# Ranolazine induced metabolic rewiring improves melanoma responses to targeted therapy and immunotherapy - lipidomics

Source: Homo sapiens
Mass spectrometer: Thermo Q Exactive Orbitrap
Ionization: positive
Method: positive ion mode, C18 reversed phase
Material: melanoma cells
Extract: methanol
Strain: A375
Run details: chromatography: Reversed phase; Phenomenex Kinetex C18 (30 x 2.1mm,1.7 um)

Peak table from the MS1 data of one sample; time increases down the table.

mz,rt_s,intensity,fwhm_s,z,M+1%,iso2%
417.225,24,3.1e5,10,-,-,-
171.149,24,2.8e5,23,-,-,-
148.060,24,2.4e5,12,-,-,-
460.270,24,1.6e5,6,-,-,-
431.218,24,1.5e5,7,-,-,-
309.095,24,1.2e5,10,-,-,-
233.079,24,8.3e4,14,-,-,-
178.059,24,8.0e4,6,-,-,-
251.125,24,7.9e4,16,-,-,-
508.004,25,1.9e5,33,-,-,-
603.323,25,1.8e5,7,-,-,-
262.982,25,1.8e5,20,-,-,-
185.077,25,1.3e5,15,-,-,-
624.423,26,9.9e4,11,-,-,-
215.125,26,9.1e4,19,-,-,-
267.121,26,6.7e4,18,-,-,-
263.142,26,6.3e4,6,-,-,-
484.976,26,6.1e4,31,-,-,-
385.184,26,4.9e4,11,-,-,-
337.163,26,4.5e4,13,-,-,-
195.147,26,3.8e4,18,-,-,-
359.316,27,1.4e5,19,-,-,-
247.004,27,8.2e4,14,-,-,-
399.191,27,7.6e4,8,-,-,-
295.152,27,7.5e4,16,-,-,-
698.256,27,5.1e4,74,-,-,-
367.172,27,4.9e4,13,-,-,-
371.242,27,4.8e4,6,-,-,-
351.178,27,4.8e4,14,-,-,-
624.237,27,3.8e4,86,-,-,-
222.005,27,3.2e4,23,-,-,-
344.985,29,1.9e5,18,-,-,-
335.125,29,1.1e5,19,-,-,-
299.222,29,1.0e5,11,-,-,-
377.116,29,6.6e4,8,-,-,-
365.137,29,5.1e4,6,-,-,-
279.121,29,4.2e4,12,-,-,-
383.205,29,3.7e4,14,-,-,-
270.957,29,3.3e4,5,-,-,-
435.169,30,1.6e5,8,1,23,-
